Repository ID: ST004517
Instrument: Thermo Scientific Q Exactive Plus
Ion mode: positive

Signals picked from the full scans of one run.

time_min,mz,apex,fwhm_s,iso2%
14.24,464.8309,1.5e6,9,-
14.24,623.4531,1.1e6,9,-
14.24,646.4154,7.4e5,5,-
14.24,142.1591,6.9e5,54,-
14.24,513.3680,5.4e5,6,-
14.25,602.3885,1.2e6,4,-
14.25,448.3377,1.2e6,6,-
14.25,501.3545,8.5e5,3,-
14.26,526.3947,2.1e6,4,-
14.26,85.1002,1.4e6,7,-
14.26,601.4399,1.0e6,9,-
14.26,489.3183,6.0e5,3,-
14.28,496.4203,4.2e6,4,-
14.28,280.2636,1.2e6,3,-
14.28,693.4757,1.1e6,3,-
14.28,558.3639,9.7e5,2,-
14.28,832.5981,8.5e5,6,-
14.28,117.0956,6.3e5,3,-
14.28,97.4246,6.2e5,11,-
14.28,536.3888,5.7e5,6,-
14.29,423.3622,4.8e6,3,-
14.29,788.5357,1.6e6,5,20
14.29,459.3833,1.3e6,3,-
14.29,834.6134,1.1e6,5,-
14.29,85.1017,8.3e5,5,-
14.29,482.3986,7.5e5,3,-
14.29,658.4736,7.5e5,5,-
14.29,438.3783,6.5e5,3,-
14.29,318.6947,5.4e5,3,-
14.30,482.3685,2.9e6,3,-
14.30,461.3452,1.7e6,8,-
14.30,514.3766,1.5e6,4,-
14.30,649.4491,1.5e6,4,-
14.32,605.4229,2.7e6,3,-
14.32,515.3555,2.0e6,3,-
14.32,579.4265,1.2e6,9,-
14.32,586.4151,6.0e5,4,-
14.32,452.8319,5.5e5,7,-
14.32,463.8234,5.2e5,6,-
14.33,492.3634,3.2e6,3,-
14.33,355.2843,1.9e6,3,-
14.33,408.3683,1.6e6,3,-
14.33,790.5879,1.6e6,6,-
14.33,614.4471,1.3e6,3,-
14.33,557.4139,1.2e6,9,-
14.33,322.2730,5.3e5,5,-
14.34,561.3970,3.4e6,4,-
14.34,228.2324,1.5e6,3,-
14.34,539.4152,7.6e5,3,-
14.34,564.4032,6.2e5,5,-
14.35,470.3506,4.4e6,4,-
14.35,438.3426,2.6e6,3,-
14.35,570.4212,2.5e6,4,-
14.35,495.3892,2.2e6,3,-
14.35,333.1513,1.3e6,4,-
14.35,540.4460,1.0e6,3,-
14.35,734.4685,7.1e5,3,-
14.35,335.1514,6.6e5,3,-
14.37,341.2664,3.7e6,3,-
14.37,451.3629,3.1e6,3,-
14.37,496.4205,1.7e6,3,-
14.37,279.2319,1.2e6,3,-
14.37,364.3422,8.4e5,3,-
14.37,136.0216,5.3e5,57,-
14.37,590.3093,5.2e5,4,-
14.38,746.5620,3.1e6,6,11
14.38,591.3174,2.3e6,3,-
14.38,613.2997,1.5e6,3,-
14.38,878.6389,1.4e6,4,-
14.38,475.2668,1.0e6,3,-
14.38,690.4413,8.6e5,2,-
14.38,470.3114,8.3e5,3,-
14.39,427.3032,3.8e6,3,-
14.39,526.3949,3.7e6,3,-
14.39,876.6250,2.1e6,7,-
14.39,535.4000,1.2e6,9,-
14.39,498.3635,6.9e5,18,-
14.39,450.3791,6.6e5,3,-
14.39,450.8154,6.6e5,3,-
14.39,439.8244,5.5e5,4,-
14.41,834.6146,2.4e6,4,12
14.41,646.4153,1.1e6,2,-
14.41,129.9876,6.1e5,3,-
14.42,426.3245,2.3e6,3,-
14.42,428.8022,8.0e5,3,-
14.42,417.8114,7.1e5,4,-
14.43,482.3688,3.8e6,4,-
14.43,383.2768,1.0e6,3,-
14.43,513.3874,1.0e6,10,-
14.45,602.3895,1.2e6,4,-
14.45,377.2665,5.4e5,3,-
14.46,438.3427,4.6e6,3,-
14.46,355.2844,5.8e5,3,-
14.46,443.2986,5.7e5,2,-
14.47,558.3639,1.5e6,4,-
14.47,275.2585,1.4e6,3,-
14.47,420.2148,1.2e6,3,-
14.47,297.2405,8.5e5,4,-
14.47,513.8889,6.0e5,10,-
14.49,591.3179,3.0e6,6,7
